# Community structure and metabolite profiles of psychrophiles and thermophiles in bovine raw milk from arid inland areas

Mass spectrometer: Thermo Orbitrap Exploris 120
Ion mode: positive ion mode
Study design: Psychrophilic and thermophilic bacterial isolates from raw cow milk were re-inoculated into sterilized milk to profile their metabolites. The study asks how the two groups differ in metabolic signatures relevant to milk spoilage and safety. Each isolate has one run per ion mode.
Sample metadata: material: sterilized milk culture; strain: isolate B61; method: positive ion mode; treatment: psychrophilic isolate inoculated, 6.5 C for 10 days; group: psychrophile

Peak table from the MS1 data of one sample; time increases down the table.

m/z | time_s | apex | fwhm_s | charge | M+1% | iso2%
125.071 | 68 | 1.3e5 | 3 | - | - | -
124.039 | 68 | 1.2e5 | 3 | - | - | -
385.344 | 68 | 1.0e5 | 3 | 1 | 28 | -
128.071 | 68 | 9.8e4 | 12 | - | - | -
180.102 | 68 | 9.1e4 | 2 | - | - | -
203.998 | 68 | 8.7e4 | 2 | - | - | -
102.091 | 68 | 8.7e4 | 3 | - | - | -
113.035 | 68 | 8.4e4 | 14 | - | - | -
316.103 | 68 | 8.3e4 | 2 | - | - | -
108.081 | 68 | 7.1e4 | 2 | - | - | -
252.160 | 68 | 7.1e4 | 3 | - | - | -
121.040 | 68 | 7.0e4 | 2 | - | - | -
394.135 | 68 | 6.8e4 | 3 | - | - | -
165.055 | 68 | 6.7e4 | 3 | - | - | -
136.076 | 68 | 6.3e4 | 2 | - | - | -
191.983 | 68 | 6.2e4 | 2 | - | - | -
163.973 | 68 | 6.2e4 | 2 | - | - | -
238.144 | 68 | 5.9e4 | 2 | - | - | -
252.109 | 68 | 5.6e4 | 2 | - | - | -
236.128 | 68 | 5.3e4 | 2 | - | - | -
573.370 | 68 | 5.2e4 | 2 | - | - | -
201.973 | 68 | 4.9e4 | 15 | - | - | -
180.088 | 68 | 4.3e4 | 2 | - | - | -
218.175 | 68 | 4.2e4 | 2 | - | - | -
145.097 | 68 | 4.1e4 | 2 | - | - | -
128.951 | 69 | 3.4e5 | 12 | - | - | -
125.986 | 69 | 1.6e5 | 161 | - | - | -
111.969 | 69 | 1.6e5 | 29 | - | - | -
331.917 | 69 | 9.0e4 | 145 | 1 | 30 | -
166.098 | 69 | 8.7e4 | 2 | - | - | -
111.985 | 69 | 8.1e4 | 13 | - | - | -
155.975 | 69 | 7.1e4 | 46 | - | - | -
208.134 | 69 | 6.3e4 | 2 | - | - | -
242.892 | 69 | 5.9e4 | 3 | - | - | -
161.973 | 69 | 4.9e4 | 2 | - | - | -
180.982 | 69 | 4.5e4 | 2 | - | - | -
189.983 | 69 | 4.2e4 | 2 | - | - | -
204.123 | 69 | 4.2e4 | 3 | - | - | -
150.957 | 69 | 4.2e4 | 2 | - | - | -
193.139 | 69 | 4.1e4 | 2 | - | - | -
200.973 | 69 | 4.5e5 | 152 | - | - | -
169.978 | 69 | 2.1e5 | 13 | - | - | -
290.233 | 69 | 1.2e5 | 2 | - | - | -
146.962 | 69 | 8.8e4 | 16 | - | - | -
135.992 | 69 | 4.9e4 | 14 | - | - | -
101.012 | 69 | 4.3e4 | 6 | - | - | -
302.197 | 69 | 4.1e5 | 2 | 1 | 18 | -
115.964 | 69 | 2.0e5 | 1 | - | - | -
130.008 | 69 | 1.8e5 | 13 | - | - | -
117.960 | 69 | 1.1e5 | 49 | - | - | -
148.019 | 69 | 8.4e4 | 147 | - | - | -
112.976 | 69 | 5.0e4 | 16 | - | - | -
112.018 | 70 | 2.2e5 | 4 | - | - | -
221.170 | 70 | 1.8e5 | 3 | 2 | 34 | -
244.192 | 70 | 1.3e5 | 2 | - | - | -
159.962 | 70 | 6.3e4 | 72 | - | - | -
258.170 | 70 | 5.3e4 | 3 | - | - | -
181.993 | 70 | 4.2e4 | 15 | - | - | -
226.084 | 70 | 7.8e4 | 3 | - | - | -
203.008 | 71 | 1.3e5 | 3 | - | - | -
198.053 | 71 | 1.0e5 | 3 | - | - | -
156.991 | 71 | 7.5e4 | 48 | - | - | -
115.964 | 71 | 2.1e5 | 4 | - | - | -
102.013 | 71 | 4.4e4 | 7 | - | - | -
158.977 | 71 | 4.2e4 | 7 | - | - | -
153.998 | 72 | 1.7e5 | 15 | - | - | -
176.014 | 73 | 9.1e4 | 160 | - | - | -
227.983 | 73 | 4.5e4 | 62 | - | - | -
232.980 | 74 | 2.0e5 | 3 | 1 | 8 | -
217.957 | 74 | 6.8e4 | 3 | - | - | -
115.964 | 74 | 1.9e5 | 6 | - | - | -
111.519 | 74 | 4.7e4 | 24 | - | - | -
133.086 | 76 | 4.4e4 | 4 | - | - | -
112.018 | 76 | 2.5e5 | 6 | - | - | -
346.223 | 76 | 6.5e4 | 5 | 1 | 26 | -
240.181 | 77 | 7.3e4 | 4 | - | - | -
135.945 | 77 | 4.5e4 | 107 | - | - | -
236.939 | 78 | 4.6e4 | 79 | - | - | -
166.087 | 78 | 2.5e5 | 3 | 1 | 10 | -
204.967 | 78 | 1.2e5 | 135 | - | - | -
120.081 | 78 | 7.5e4 | 3 | - | - | -
171.993 | 79 | 4.2e5 | 129 | - | - | -
258.887 | 79 | 4.6e4 | 37 | - | - | -
199.988 | 80 | 3.3e5 | 182 | - | - | -
521.336 | 80 | 2.4e5 | 4 | 1 | 29 | 30
114.967 | 80 | 6.0e4 | 64 | - | - | -
119.014 | 80 | 4.4e4 | 14 | - | - | -
100.510 | 81 | 4.5e5 | 16 | - | - | -
115.964 | 81 | 1.9e5 | 3 | - | - | -
111.522 | 81 | 6.5e4 | 29 | - | - | -
102.092 | 81 | 4.8e4 | 5 | - | - | -
156.966 | 81 | 2.4e5 | 140 | - | - | -
130.008 | 81 | 1.7e5 | 13 | - | - | -
184.961 | 81 | 7.0e4 | 98 | - | - | -
184.170 | 81 | 6.5e4 | 4 | 1 | 15 | -
109.022 | 81 | 6.2e4 | 34 | - | - | -
122.964 | 81 | 4.6e4 | 95 | - | - | -
154.967 | 81 | 1.5e5 | 171 | - | - | -
128.971 | 82 | 4.2e4 | 75 | - | - | -
115.964 | 82 | 1.9e5 | 5 | - | - | -
112.018 | 82 | 2.5e5 | 3 | - | - | -
265.196 | 82 | 1.2e5 | 5 | - | - | -
159.965 | 82 | 1.1e5 | 101 | - | - | -
394.135 | 82 | 6.2e4 | 10 | - | - | -
187.960 | 82 | 4.4e4 | 49 | - | - | -
187.094 | 83 | 1.3e5 | 4 | 1 | 11 | -
102.013 | 83 | 4.8e4 | 6 | - | - | -
217.999 | 84 | 4.3e4 | 59 | - | - | -
165.113 | 84 | 4.2e4 | 4 | - | - | -
112.018 | 84 | 2.5e5 | 1 | - | - | -
174.977 | 84 | 4.4e4 | 66 | - | - | -
115.964 | 86 | 1.5e5 | 1 | - | - | -
102.013 | 86 | 4.3e4 | 1 | - | - | -
112.018 | 87 | 2.4e5 | 4 | - | - | -
148.977 | 87 | 4.7e5 | 133 | - | - | -
111.969 | 87 | 1.4e5 | 9 | - | - | -
258.170 | 89 | 3.7e5 | 4 | 1 | 14 | -
115.964 | 89 | 1.6e5 | 4 | - | - | -
441.333 | 89 | 4.8e4 | 6 | - | - | -
112.018 | 89 | 2.1e5 | 3 | - | - | -
221.672 | 90 | 2.6e5 | 6 | - | - | -
124.087 | 90 | 1.2e5 | 13 | - | - | -
196.065 | 90 | 4.3e4 | 8 | - | - | -
346.223 | 92 | 3.4e5 | 6 | 1 | 20 | 4
115.964 | 94 | 1.5e5 | 4 | - | - | -
120.024 | 94 | 1.1e5 | 11 | - | - | -
112.018 | 95 | 2.0e5 | 4 | - | - | -
115.964 | 96 | 1.5e5 | 1 | - | - | -
114.066 | 96 | 9.5e4 | 7 | - | - | -
256.176 | 97 | 4.8e4 | 5 | - | - | -
239.149 | 97 | 3.7e5 | 6 | 1 | 11 | -
261.131 | 97 | 8.2e4 | 5 | 1 | 14 | -
102.013 | 97 | 4.5e4 | 4 | - | - | -
115.964 | 98 | 1.6e5 | 3 | - | - | -
112.018 | 99 | 2.0e5 | 4 | - | - | -
111.968 | 99 | 1.3e5 | 21 | - | - | -
127.039 | 101 | 1.5e5 | 11 | - | - | -
111.020 | 102 | 4.0e5 | 2 | - | - | -
112.018 | 102 | 1.7e5 | 3 | - | - | -
111.020 | 104 | 4.0e5 | 4 | - | - | -
112.018 | 105 | 1.7e5 | 3 | - | - | -
102.013 | 105 | 4.3e4 | 4 | - | - | -
115.964 | 106 | 1.4e5 | 3 | - | - | -
100.510 | 107 | 3.3e5 | 12 | - | - | -
302.197 | 107 | 4.1e4 | 7 | - | - | -
112.018 | 108 | 1.8e5 | 7 | - | - | -
111.020 | 109 | 3.9e5 | 5 | - | - | -
102.013 | 112 | 4.3e4 | 8 | - | - | -
115.964 | 114 | 1.4e5 | 7 | - | - | -
111.020 | 114 | 3.7e5 | 6 | - | - | -
124.087 | 115 | 1.1e5 | 8 | - | - | -
199.157 | 115 | 4.9e4 | 10 | - | - | -
209.139 | 119 | 2.4e5 | 9 | - | - | -
178.134 | 120 | 9.5e4 | 9 | - | - | -
231.121 | 122 | 2.2e5 | 9 | - | - | -
346.223 | 123 | 4.4e4 | 10 | - | - | -
293.191 | 125 | 4.7e4 | 16 | 2 | 38 | -
115.964 | 126 | 1.2e5 | 3 | - | - | -
111.969 | 128 | 1.3e5 | 62 | - | - | -
127.039 | 128 | 1.6e5 | 66 | - | - | -
104.107 | 129 | 1.3e5 | 1 | - | - | -
115.964 | 129 | 1.3e5 | 3 | - | - | -
124.087 | 130 | 1.0e5 | 58 | - | - | -
204.050 | 130 | 4.2e4 | 5 | - | - | -
139.982 | 130 | 3.7e5 | 130 | - | - | -
100.510 | 130 | 3.6e5 | 15 | - | - | -
300.200 | 130 | 4.5e4 | 44 | - | - | -
162.998 | 130 | 2.9e5 | 147 | - | - | -
265.196 | 130 | 2.1e5 | 14 | - | - | -
119.073 | 131 | 4.1e4 | 5 | - | - | -
201.045 | 131 | 1.1e5 | 5 | - | - | -
202.032 | 131 | 5.1e4 | 6 | - | - | -
141.010 | 131 | 4.2e4 | 4 | - | - | -
299.973 | 131 | 4.2e4 | 6 | - | - | -
297.243 | 131 | 4.1e4 | 19 | - | - | -
265.698 | 131 | 8.9e4 | 13 | - | - | -
118.065 | 131 | 4.9e4 | 6 | - | - | -
183.021 | 131 | 4.0e4 | 5 | - | - | -
111.020 | 132 | 3.8e5 | 10 | - | - | -
114.964 | 132 | 5.3e4 | 72 | - | - | -
175.480 | 132 | 4.3e4 | 4 | - | - | -
190.993 | 132 | 1.8e5 | 154 | - | - | -
167.977 | 132 | 1.7e5 | 145 | - | - | -
102.013 | 132 | 4.1e4 | 9 | - | - | -
100.510 | 132 | 3.4e5 | 17 | - | - | -
115.964 | 132 | 1.4e5 | 3 | - | - | -
324.217 | 132 | 5.2e4 | 117 | - | - | -
112.018 | 132 | 1.7e5 | 17 | - | - | -
200.057 | 132 | 1.3e5 | 6 | - | - | -
165.983 | 132 | 6.9e4 | 165 | - | - | -
120.024 | 133 | 1.2e5 | 38 | - | - | -
130.008 | 133 | 1.7e5 | 61 | - | - | -
115.964 | 134 | 1.3e5 | 2 | - | - | -
102.013 | 134 | 5.1e4 | 6 | - | - | -
115.964 | 136 | 1.1e5 | 2 | - | - | -
126.055 | 136 | 6.3e4 | 164 | - | - | -
114.967 | 137 | 5.2e4 | 86 | - | - | -
120.024 | 140 | 9.9e4 | 1 | - | - | -
111.020 | 140 | 3.2e5 | 5 | - | - | -
115.964 | 141 | 1.1e5 | 4 | - | - | -
117.960 | 143 | 5.4e4 | 78 | - | - | -
130.008 | 145 | 1.3e5 | 2 | - | - | -
316.212 | 145 | 2.8e5 | 11 | 1 | 19 | -
115.964 | 145 | 1.1e5 | 4 | - | - | -
120.024 | 145 | 1.0e5 | 6 | - | - | -
283.176 | 146 | 2.2e5 | 7 | 1 | 15 | -
300.202 | 146 | 1.7e5 | 7 | 1 | 17 | -
115.964 | 148 | 1.1e5 | 8 | - | - | -
130.008 | 149 | 1.4e5 | 5 | - | - | -
111.020 | 150 | 3.1e5 | 8 | - | - | -
100.510 | 150 | 2.7e5 | 16 | - | - | -
120.024 | 150 | 1.0e5 | 33 | - | - | -
115.964 | 154 | 1.0e5 | 4 | - | - | -
111.020 | 157 | 3.0e5 | 3 | - | - | -
114.091 | 160 | 1.5e5 | 2 | - | - | -
115.964 | 163 | 1.0e5 | 6 | - | - | -
111.020 | 163 | 2.8e5 | 2 | - | - | -
130.008 | 163 | 1.3e5 | 27 | - | - | -
112.018 | 164 | 1.3e5 | 23 | - | - | -
111.020 | 167 | 3.0e5 | 2 | - | - | -
111.020 | 168 | 2.7e5 | 2 | - | - | -
117.935 | 169 | 4.3e4 | 64 | - | - | -
344.207 | 171 | 5.2e4 | 13 | 1 | 23 | -
111.020 | 171 | 2.8e5 | 4 | - | - | -
112.018 | 172 | 1.3e5 | 9 | - | - | -
115.964 | 172 | 1.0e5 | 8 | - | - | -
138.986 | 175 | 4.1e4 | 112 | - | - | -
111.020 | 176 | 2.8e5 | 4 | - | - | -
124.087 | 176 | 1.1e5 | 6 | - | - | -
115.964 | 177 | 9.6e4 | 4 | - | - | -
130.008 | 180 | 1.1e5 | 64 | - | - | -
111.020 | 181 | 2.8e5 | 5 | - | - | -
120.024 | 182 | 8.7e4 | 12 | - | - | -
188.093 | 183 | 5.7e4 | 8 | - | - | -
112.018 | 183 | 1.2e5 | 6 | - | - | -
115.964 | 183 | 9.7e4 | 6 | - | - | -
253.165 | 184 | 6.9e4 | 10 | - | - | -
111.020 | 185 | 2.9e5 | 3 | - | - | -
127.039 | 186 | 1.4e5 | 110 | - | - | -
115.964 | 186 | 8.8e4 | 2 | - | - | -
124.087 | 189 | 1.2e5 | 11 | - | - | -
264.189 | 189 | 1.1e5 | 10 | 2 | 32 | -
115.964 | 189 | 9.5e4 | 7 | 1 | 16 | -
111.969 | 190 | 1.0e5 | 74 | - | - | -
102.091 | 190 | 5.9e4 | 8 | - | - | -
120.024 | 192 | 7.7e4 | 44 | - | - | -
293.191 | 193 | 3.4e5 | 8 | - | - | -
124.087 | 193 | 1.5e5 | 3 | - | - | -
585.376 | 194 | 8.6e4 | 8 | 1 | 39 | -
130.159 | 194 | 4.4e5 | 7 | 1 | 9 | -
208.134 | 194 | 8.3e4 | 37 | - | - | -
111.020 | 195 | 3.1e5 | 5 | - | - | -
293.693 | 195 | 1.1e5 | 9 | - | - | -
115.964 | 197 | 8.6e4 | 2 | - | - | -
124.087 | 199 | 1.7e5 | 2 | - | - | -
192.139 | 199 | 7.0e4 | 19 | - | - | -
111.021 | 200 | 2.7e5 | 2 | - | - | -
163.039 | 200 | 2.3e5 | 5 | 1 | 12 | -
202.180 | 201 | 2.3e5 | 5 | 1 | 16 | -
271.178 | 201 | 1.8e5 | 5 | 2 | 36 | -
768.537 | 201 | 1.5e5 | 4 | 1 | 53 | 14
202.048 | 201 | 1.3e5 | 5 | - | - | -
193.139 | 201 | 5.4e4 | 3 | - | - | -
115.964 | 202 | 9.8e4 | 5 | - | - | -
252.160 | 202 | 6.6e4 | 21 | - | - | -
180.066 | 202 | 5.8e4 | 6 | - | - | -
196.091 | 202 | 5.7e4 | 4 | - | - | -
302.197 | 202 | 6.2e4 | 5 | - | - | -
287.210 | 202 | 4.7e4 | 5 | - | - | -
376.124 | 203 | 4.4e4 | 17 | - | - | -
327.202 | 203 | 2.3e5 | 3 | 1 | 17 | -
629.401 | 203 | 7.3e4 | 3 | 1 | 37 | -
599.391 | 203 | 4.2e4 | 7 | 1 | 44 | -
315.204 | 203 | 3.0e5 | 4 | 2 | 41 | -
349.184 | 203 | 6.7e4 | 3 | - | - | -
300.199 | 204 | 2.3e5 | 8 | 2 | 35 | -
227.500 | 205 | 2.6e5 | 3 | 3 | 49 | -
113.096 | 205 | 9.9e4 | 4 | - | - | -
340.746 | 205 | 9.0e4 | 3 | 2 | 41 | -
124.087 | 206 | 2.2e5 | 7 | - | - | -
394.135 | 206 | 8.2e4 | 29 | - | - | -
217.097 | 206 | 4.3e4 | 4 | - | - | -
223.154 | 206 | 2.3e5 | 5 | 1 | 13 | -
115.964 | 206 | 8.6e4 | 3 | - | - | -
124.087 | 207 | 2.3e5 | 1 | - | - | -
420.783 | 207 | 1.5e5 | 3 | 2 | 52 | -
280.858 | 207 | 2.8e5 | 3 | 3 | 53 | -
198.992 | 207 | 4.2e4 | 5 | - | - | -
245.136 | 207 | 3.0e5 | 5 | 1 | 11 | -
293.191 | 207 | 1.0e5 | 4 | 2 | 38 | -
111.020 | 208 | 3.8e5 | 2 | - | - | -
266.183 | 208 | 5.4e4 | 3 | 3 | 57 | -
375.767 | 209 | 6.8e4 | 4 | 2 | 51 | -
223.488 | 209 | 8.1e4 | 4 | 3 | 53 | -
115.964 | 209 | 7.5e4 | 2 | - | - | -
124.087 | 209 | 2.7e5 | 3 | - | - | -
868.554 | 209 | 6.5e4 | 4 | 1 | 54 | -
250.847 | 210 | 6.5e4 | 4 | 3 | 61 | -
428.799 | 210 | 7.3e4 | 4 | 2 | 63 | -
405.778 | 210 | 2.1e5 | 3 | 2 | 48 | -
412.768 | 210 | 1.3e5 | 3 | 2 | 74 | -
275.514 | 211 | 3.5e5 | 3 | 3 | 52 | -
270.854 | 211 | 3.4e5 | 3 | 3 | 46 | -
286.202 | 211 | 1.6e5 | 4 | 3 | 46 | -
337.218 | 211 | 1.1e5 | 2 | 2 | 29 | -
241.922 | 211 | 8.6e4 | 5 | - | - | -
256.179 | 211 | 7.7e4 | 3 | 3 | 55 | -
272.151 | 211 | 4.8e4 | 18 | - | - | -
111.020 | 212 | 4.2e5 | 3 | - | - | -
278.186 | 212 | 8.7e4 | 4 | 2 | 29 | -
124.087 | 212 | 3.1e5 | 3 | - | - | -
315.204 | 212 | 2.5e5 | 3 | 2 | 42 | -
321.893 | 212 | 9.3e4 | 5 | - | - | -
337.571 | 212 | 4.8e4 | 7 | - | - | -
635.368 | 213 | 4.4e4 | 3 | 1 | 45 | 47
504.349 | 213 | 2.8e5 | 8 | 1 | 24 | -
241.671 | 213 | 1.3e5 | 6 | - | - | -
253.430 | 213 | 8.7e4 | 4 | - | - | -
322.227 | 213 | 4.2e4 | 8 | 3 | 52 | -
478.807 | 214 | 1.0e5 | 5 | 2 | 47 | -
504.851 | 214 | 1.8e5 | 8 | - | - | -
285.530 | 214 | 5.1e4 | 2 | 3 | 44 | -
272.186 | 214 | 3.7e5 | 3 | 1 | 15 | -
124.087 | 214 | 3.5e5 | 2 | - | - | -
337.237 | 215 | 1.9e5 | 7 | - | - | -
262.840 | 215 | 4.2e4 | 3 | - | - | -
527.365 | 216 | 3.8e5 | 12 | 1 | 8 | -
115.964 | 216 | 9.1e4 | 15 | - | - | -
369.907 | 216 | 6.3e4 | 6 | - | - | -
271.196 | 216 | 1.1e5 | 3 | 2 | 40 | -
264.688 | 216 | 6.2e4 | 3 | - | - | -
322.212 | 216 | 1.5e5 | 3 | - | - | -
643.417 | 216 | 4.7e4 | 3 | - | - | -
124.087 | 217 | 3.7e5 | 1 | - | - | -
281.941 | 217 | 5.5e4 | 4 | - | - | -
370.241 | 217 | 4.7e4 | 4 | - | - | -
456.794 | 217 | 3.0e5 | 9 | 2 | 66 | -
277.682 | 217 | 7.0e4 | 7 | - | - | -
412.786 | 217 | 4.8e4 | 2 | - | - | -
371.228 | 217 | 1.6e5 | 2 | - | - | -
384.583 | 217 | 1.4e5 | 7 | - | - | -
299.196 | 217 | 8.6e4 | 4 | - | - | -
315.204 | 217 | 4.6e5 | 2 | 2 | 34 | -
274.691 | 217 | 4.5e5 | 11 | - | - | -
393.210 | 217 | 9.1e4 | 2 | - | - | -
275.526 | 217 | 8.7e4 | 4 | 3 | 49 | -
277.933 | 217 | 5.6e4 | 6 | - | - | -
222.149 | 217 | 5.0e4 | 11 | - | - | -
548.375 | 218 | 2.7e5 | 12 | - | - | -
436.146 | 218 | 9.6e4 | 8 | - | - | -
544.350 | 218 | 6.5e4 | 8 | 2 | 75 | -
562.373 | 218 | 5.6e4 | 4 | - | - | -
238.662 | 218 | 5.1e4 | 1 | - | - | -
882.570 | 218 | 3.3e5 | 5 | 1 | 52 | 21
366.254 | 218 | 2.0e5 | 10 | - | - | -
527.866 | 218 | 1.0e5 | 10 | - | - | -
223.488 | 218 | 9.3e4 | 5 | - | - | -
111.020 | 218 | 4.3e5 | 5 | - | - | -
298.861 | 218 | 1.6e5 | 3 | - | - | -
289.190 | 218 | 7.4e4 | 5 | - | - | -
299.530 | 218 | 4.4e4 | 2 | - | - | -
264.437 | 219 | 1.9e5 | 10 | - | - | -
447.789 | 219 | 1.2e5 | 3 | 2 | 55 | -
208.812 | 219 | 6.5e4 | 2 | - | - | -
635.368 | 219 | 1.1e5 | 3 | 1 | 45 | 35
576.370 | 219 | 1.0e5 | 10 | - | - | -
285.697 | 219 | 5.3e4 | 4 | - | - | -
385.251 | 219 | 5.2e4 | 4 | - | - | -
365.919 | 219 | 2.9e5 | 10 | - | - | -
399.258 | 219 | 1.3e5 | 9 | - | - | -
275.193 | 219 | 1.3e5 | 10 | - | - | -
549.378 | 219 | 8.4e4 | 9 | - | - | -
310.374 | 219 | 5.4e4 | 4 | - | - | -
838.543 | 219 | 4.2e4 | 3 | - | - | -
124.087 | 219 | 3.6e5 | 4 | - | - | -
319.540 | 219 | 1.5e5 | 3 | 3 | 63 | -
366.588 | 219 | 8.2e4 | 9 | - | - | -
274.942 | 220 | 2.9e5 | 10 | 2 | 19 | -
288.689 | 220 | 2.5e5 | 7 | - | - | -
288.940 | 220 | 1.8e5 | 7 | - | - | -
299.946 | 220 | 1.7e5 | 8 | - | - | -
293.191 | 220 | 1.4e5 | 2 | 2 | 31 | -
598.885 | 220 | 8.4e4 | 8 | - | - | -
576.872 | 220 | 8.1e4 | 5 | - | - | -
299.695 | 220 | 2.2e5 | 8 | - | - | -
548.877 | 220 | 1.8e5 | 11 | - | - | -
384.917 | 220 | 8.5e4 | 8 | - | - | -
338.204 | 220 | 5.7e4 | 5 | 3 | 60 | -
365.247 | 220 | 5.2e4 | 4 | 3 | 50 | -
463.802 | 220 | 3.4e5 | 4 | 2 | 61 | -
399.592 | 220 | 9.8e4 | 7 | 3 | 56 | -
274.187 | 220 | 4.9e4 | 10 | - | - | -
215.126 | 221 | 2.8e5 | 9 | - | - | -
555.365 | 221 | 1.1e5 | 3 | 1 | 35 | -
337.218 | 221 | 1.0e5 | 3 | 2 | 47 | -
598.383 | 221 | 1.2e5 | 10 | - | - | -
319.203 | 221 | 4.3e4 | 3 | - | - | -
274.438 | 221 | 4.6e4 | 7 | - | - | -
111.021 | 222 | 4.1e5 | 2 | - | - | -
360.239 | 222 | 2.5e5 | 3 | 1 | 22 | -
